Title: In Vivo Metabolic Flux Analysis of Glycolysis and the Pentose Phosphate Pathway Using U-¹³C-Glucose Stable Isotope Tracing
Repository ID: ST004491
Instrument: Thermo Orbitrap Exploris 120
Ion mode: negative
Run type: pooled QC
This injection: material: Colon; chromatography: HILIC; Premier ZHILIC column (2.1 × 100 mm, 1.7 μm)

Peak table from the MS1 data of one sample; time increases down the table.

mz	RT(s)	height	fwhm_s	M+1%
797.114	108	3.8e4	2	53
721.131	108	3.6e4	5	-
945.171	108	3.4e4	4	60
491.075	108	3.2e4	6	-
753.080	108	2.8e4	5	-
961.152	108	2.8e4	5	-
428.037	108	2.6e4	6	-
677.088	108	2.1e4	5	-
781.139	108	2.0e4	4	-
491.091	108	2.0e4	6	-
425.063	109	1.8e5	5	19
655.108	109	1.2e5	4	29
923.183	109	1.1e5	4	42
639.132	109	1.1e5	5	43
715.123	109	5.6e4	4	35
671.085	109	4.7e4	4	-
699.139	109	4.4e4	5	58
613.057	109	4.3e4	4	-
629.028	109	3.7e4	4	-
734.083	109	3.7e4	4	66
567.075	109	2.8e4	6	-
964.125	109	2.6e4	4	55
731.096	109	2.6e4	4	-
929.196	109	2.2e4	4	-
559.120	109	2.2e4	4	-
897.111	109	2.1e4	4	-
633.122	109	2.6e5	4	23
658.088	109	1.6e5	4	31
674.061	109	7.8e4	4	34
443.035	109	7.4e4	5	-
655.068	109	4.9e4	4	61
942.141	109	4.7e4	4	69
444.033	109	4.7e4	5	-
710.142	109	4.6e4	3	75
910.177	109	4.4e4	4	69
898.109	109	4.1e4	3	-
959.246	109	3.9e4	2	85
901.132	109	3.6e4	4	46
842.679	109	3.5e4	2	-
989.141	109	3.2e4	4	-
431.012	109	3.1e4	5	-
1000.203	109	3.0e4	3	73
1033.169	109	3.0e4	4	88
939.158	109	2.9e4	3	-
445.030	109	2.9e4	5	-
981.226	109	2.6e4	2	-
1027.174	109	2.6e4	4	-
618.179	109	2.5e4	3	-
921.130	109	2.4e4	4	58
699.655	109	2.1e4	2	-
727.618	109	2.0e4	2	-
859.154	110	2.3e5	3	-
591.074	110	2.2e5	3	-
860.154	110	2.1e5	3	76
620.119	110	2.1e5	4	34
879.146	110	1.8e5	3	39
661.117	110	1.7e5	3	29
935.201	110	1.0e5	3	55
579.105	110	9.8e4	3	41
907.207	110	9.7e4	4	57
978.224	110	8.8e4	3	117
595.076	110	8.8e4	4	42
465.075	110	8.5e4	3	31
997.205	110	7.7e4	3	62
926.156	110	7.4e4	4	48
614.054	110	6.9e4	4	45
654.069	110	6.6e4	4	-
844.685	110	6.4e4	3	88
679.089	110	6.0e4	3	57
882.137	110	5.7e4	3	-
628.049	110	5.6e4	4	27
630.025	110	5.6e4	4	50
986.216	110	5.5e4	3	81
855.174	110	5.1e4	3	68
833.195	110	5.0e4	3	90
543.140	110	4.8e4	3	-
825.705	110	4.7e4	2	43
969.149	110	4.7e4	3	68
743.117	110	4.6e4	4	46
973.167	110	4.6e4	3	47
970.237	110	4.6e4	3	129
913.221	110	4.6e4	2	-
771.112	110	4.5e4	3	57
995.208	110	4.3e4	3	100
1005.184	110	4.1e4	4	78
552.267	110	3.9e4	4	35
967.227	110	3.9e4	2	92
852.174	110	3.8e4	2	99
862.663	110	3.8e4	2	82
967.155	110	3.6e4	3	61
885.149	110	3.4e4	4	56
1018.192	110	3.4e4	3	63
941.152	110	3.3e4	4	-
899.143	110	3.2e4	3	-
948.149	110	3.2e4	4	49
691.164	110	3.0e4	2	68
1039.191	110	2.8e4	3	72
730.116	110	2.7e4	3	-
982.224	110	2.7e4	3	-
1014.177	110	2.6e4	2	79
472.029	110	2.6e4	4	-
886.672	110	2.4e4	2	68
775.132	110	2.3e4	4	-
888.204	110	2.3e4	2	-
762.076	110	2.3e4	3	70
412.007	110	2.3e4	4	-
571.131	110	2.3e4	2	-
422.964	110	2.2e4	5	-
957.126	110	2.2e4	3	-
976.722	110	2.2e4	2	102
1020.710	110	2.1e4	2	95
920.095	110	2.0e4	4	-
437.079	110	2.2e5	4	28
683.106	110	2.0e5	3	32
636.097	110	1.3e5	4	29
667.133	110	1.2e5	3	28
393.045	110	1.1e5	4	18
951.177	110	1.0e5	3	60
631.069	110	6.5e4	5	26
469.100	110	6.0e4	4	20
699.082	110	6.0e4	3	43
504.263	110	5.5e4	4	24
440.054	110	5.4e4	3	33
615.094	110	5.1e4	4	33
593.102	110	4.7e4	4	39
836.196	110	4.7e4	3	106
861.659	110	3.9e4	3	-
609.080	110	3.6e4	4	-
755.137	110	3.5e4	3	64
471.030	110	3.4e4	4	-
746.093	110	3.3e4	3	39
627.051	110	3.1e4	4	-
877.168	110	2.7e4	3	-
925.187	110	2.5e4	4	-
759.095	110	2.5e4	4	-
451.090	110	2.5e4	4	-
918.110	110	2.4e4	4	71
985.125	110	2.4e4	3	77
481.053	110	2.4e4	3	-
702.071	110	2.3e4	3	-
733.086	110	2.3e4	5	-
473.026	110	2.2e4	3	-
871.147	110	2.2e4	2	87
411.009	110	2.1e4	3	-
642.117	111	8.1e4	4	24
453.057	111	7.3e4	4	20
727.144	111	5.0e4	3	-
419.064	111	4.5e4	4	-
415.034	111	4.1e4	5	-
647.042	111	2.8e4	5	-
721.075	111	2.2e4	5	-
990.142	111	2.1e4	3	64
413.036	111	2.1e4	4	-
765.101	111	2.9e4	5	-
475.035	111	2.0e4	5	-
411.141	118	2.5e5	3	34
493.144	118	8.8e4	3	39
446.090	118	7.5e4	3	32
509.120	118	6.0e4	3	32
427.119	118	5.8e4	3	25
464.072	118	5.7e4	5	32
422.045	118	4.3e4	3	42
445.092	118	3.9e4	3	-
591.123	118	3.7e4	3	39
484.062	118	3.6e4	5	44
553.153	118	3.1e4	3	48
569.131	118	3.1e4	3	42
516.199	118	3.0e4	3	46
414.116	118	3.0e4	3	26
469.100	118	2.8e4	4	32
598.203	118	2.3e4	3	46
551.148	118	2.2e4	3	52
421.047	118	2.1e4	3	-
614.178	118	2.1e4	3	42
448.095	119	4.5e4	5	38
423.275	119	3.4e4	7	27
404.063	119	3.3e4	5	15
575.148	119	2.1e4	4	44
398.266	125	4.3e4	3	22
449.194	126	1.7e5	2	28
414.246	126	9.5e4	2	35
448.196	126	6.9e4	3	-
441.151	126	4.2e4	4	-
430.223	126	3.3e4	2	19
496.249	126	2.8e4	3	39
426.178	126	2.2e4	4	-
512.224	126	2.2e4	3	35
425.176	127	7.1e4	4	-
469.101	128	4.6e4	12	-
504.263	128	3.3e4	10	-
450.077	128	2.3e4	7	-
430.088	129	3.7e4	7	30
414.111	129	3.3e4	7	-
451.091	132	3.1e4	11	-
416.036	134	2.8e4	4	39
432.014	134	2.5e4	3	26
427.099	136	2.5e4	4	29
418.093	136	2.2e4	4	-
429.154	137	3.0e4	3	24
487.107	137	2.0e4	5	42
416.168	137	1.5e5	3	28
414.111	137	6.3e4	5	36
425.176	137	5.0e4	3	29
430.088	137	4.3e4	5	27
498.171	137	4.3e4	3	33
485.184	137	3.9e4	3	37
489.163	137	3.9e4	3	35
450.077	137	3.9e4	4	33
445.129	137	2.8e4	3	22
514.147	137	2.4e4	3	31
392.122	137	2.3e4	3	30
441.151	137	2.1e4	3	22
432.146	137	2.0e4	3	24
501.027	144	2.1e4	8	-
420.096	147	3.1e4	3	16
405.066	147	5.5e4	3	19
422.111	147	3.4e4	3	16
396.960	147	3.7e4	9	42
522.075	147	2.3e4	3	30
424.096	148	7.9e4	3	27
440.074	148	3.1e4	3	17
446.079	148	2.9e4	3	28
462.051	148	2.8e4	3	27
427.071	148	2.7e4	3	22
399.023	148	2.5e4	3	-
506.101	148	2.4e4	3	34
544.056	148	2.4e4	3	36
400.051	148	2.4e4	3	22
398.025	148	2.2e4	3	-
565.176	148	4.2e4	3	23
453.190	148	2.0e4	3	21
457.078	149	3.7e4	3	15
473.050	149	3.2e4	3	17
513.126	149	2.5e4	3	35
601.153	149	2.3e4	4	38
525.144	149	2.1e4	3	35
403.121	150	3.4e4	3	23
480.052	150	2.3e4	5	42
489.080	150	2.1e4	4	32
391.103	151	8.6e4	3	29
473.106	151	4.0e4	3	26
461.089	151	3.2e4	3	28
444.085	151	3.1e4	5	37
533.115	151	2.6e4	3	46
460.176	151	2.4e4	5	25
509.135	151	2.1e4	3	-
468.034	151	4.0e4	5	41
521.097	151	2.3e4	3	45
432.067	152	6.8e4	5	41
448.045	152	3.3e4	5	23
501.026	154	2.0e4	4	-
485.049	154	2.0e4	5	-
558.972	154	2.0e4	3	53
460.993	154	2.5e4	5	-
395.029	156	2.1e4	4	38
545.071	156	2.7e4	3	53
485.061	156	3.1e4	3	41
425.039	156	3.0e4	3	34
442.120	156	2.9e4	2	25
523.017	156	2.3e4	3	41
458.092	156	2.3e4	2	31
575.080	157	3.4e4	3	59
441.012	157	2.9e4	4	-
553.028	157	2.3e4	3	48
531.045	157	3.5e4	3	40
463.079	157	2.8e4	4	43
605.091	157	2.7e4	3	54
437.008	157	2.5e4	3	-
439.005	157	2.2e4	3	38
403.058	158	1.9e5	4	40
493.090	158	5.6e4	3	43
515.073	158	4.8e4	3	39
438.006	158	3.9e4	3	-
479.057	158	2.7e4	4	27
403.071	158	9.9e4	4	24
419.046	158	4.0e4	4	28
734.163	158	3.3e4	3	58
432.181	158	3.3e4	5	20
718.186	158	3.2e4	3	58
622.161	158	3.1e4	3	47
704.157	158	2.6e4	4	39
697.289	159	2.1e5	3	42
809.291	159	1.0e5	3	59
606.173	159	7.6e4	4	56
795.264	159	5.9e4	3	51
825.274	159	4.5e4	3	49
494.173	159	4.0e4	3	39
576.162	159	3.6e4	4	44
550.093	159	3.2e4	3	47
592.150	159	2.9e4	3	34
731.239	159	2.4e4	3	65
921.302	159	2.1e4	3	47
844.241	159	2.0e4	3	67
755.243	159	2.0e4	4	48
900.404	159	1.1e5	3	56
667.278	159	7.8e4	4	40
698.372	159	7.6e4	3	37
779.283	159	7.2e4	3	56
901.487	159	6.3e4	3	52
670.252	159	5.4e4	3	47
643.235	159	5.1e4	3	35
982.401	159	4.1e4	3	58
671.336	159	3.6e4	3	33
846.350	159	3.2e4	3	62
1012.409	159	3.1e4	3	57
464.162	159	3.1e4	4	35
810.378	159	3.1e4	4	44
873.363	159	3.1e4	3	54
847.431	159	2.9e4	3	41
644.317	159	2.9e4	3	37
826.358	159	2.5e4	3	39
998.380	159	2.5e4	3	70
843.355	159	2.1e4	4	55
831.273	159	2.1e4	4	77
644.131	159	2.0e4	5	47
870.393	160	8.2e4	3	51
504.263	160	3.9e4	4	29
765.254	160	3.6e4	4	45
874.450	160	3.5e4	3	44
952.391	160	3.2e4	3	61
668.361	160	2.9e4	3	38
847.249	160	2.8e4	4	60
968.370	160	2.8e4	3	58
871.476	160	2.4e4	3	35
468.152	160	2.0e4	4	-
840.383	160	4.4e4	3	57
749.273	160	3.8e4	4	59
400.198	160	2.7e4	4	22
817.239	160	2.3e4	4	61
719.261	160	2.3e4	3	57
735.246	160	2.2e4	4	45
637.268	160	2.2e4	3	42
801.262	160	2.1e4	4	53
429.136	165	1.8e5	4	17
456.172	165	2.1e4	3	19
402.117	165	1.8e5	3	18
487.237	167	1.1e5	5	28
416.072	170	3.1e4	4	-
400.095	170	2.7e4	4	36
397.144	171	3.1e4	3	24
423.059	174	2.7e4	3	15
405.048	175	5.9e4	3	16
525.665	175	5.0e4	21	45
437.074	175	2.9e4	3	14
513.665	175	5.1e4	17	45
413.023	175	3.4e4	3	12
1004.337	175	3.0e4	14	44
410.049	175	3.0e4	3	16
1030.352	176	2.7e4	14	46
514.673	176	8.8e4	19	48
501.665	176	8.2e4	19	48
526.672	176	2.3e4	20	45
545.115	176	2.1e4	1	17
429.136	176	5.2e4	3	-
500.657	176	3.4e4	20	-
435.087	179	2.6e4	4	15
573.094	181	2.0e4	3	26
518.052	181	2.0e4	4	-
421.078	185	2.0e5	3	20
399.096	185	1.3e5	3	24
405.104	185	1.0e5	3	21
443.060	185	6.4e4	3	20
429.136	185	5.4e4	3	-
402.117	185	4.3e4	4	15
437.052	185	4.2e4	3	21
437.074	185	3.5e4	3	16
427.086	185	3.1e4	3	22
417.060	185	2.7e4	3	31
503.068	185	2.3e4	3	43
443.131	185	2.2e4	3	33
481.088	185	2.2e4	3	33
464.032	185	2.2e4	5	14
465.113	185	2.0e4	3	42
487.649	185	4.7e4	19	19
442.039	185	3.4e4	4	20
405.048	185	3.1e4	3	20
524.042	185	2.2e4	5	-
490.141	186	3.1e4	4	18
427.146	187	2.1e4	4	23
464.057	189	2.2e4	3	15
463.011	189	2.1e4	6	-
442.076	190	2.9e4	3	17
418.030	190	2.7e4	4	15
445.049	190	3.0e4	3	16
414.887	193	2.1e4	1	-
476.622	193	5.4e4	2	-
610.510	193	4.7e4	2	-
550.554	193	4.7e4	2	-
534.580	193	4.6e4	2	-
467.174	193	4.6e4	4	28
608.513	193	4.4e4	2	-
594.536	193	4.3e4	2	-
592.539	193	4.1e4	2	-
624.487	193	4.1e4	2	-
492.596	193	4.1e4	2	-
474.624	193	3.9e4	2	-
626.484	193	3.9e4	3	-
860.315	193	3.6e4	2	-
490.598	193	3.6e4	2	-
552.552	193	3.5e4	2	-
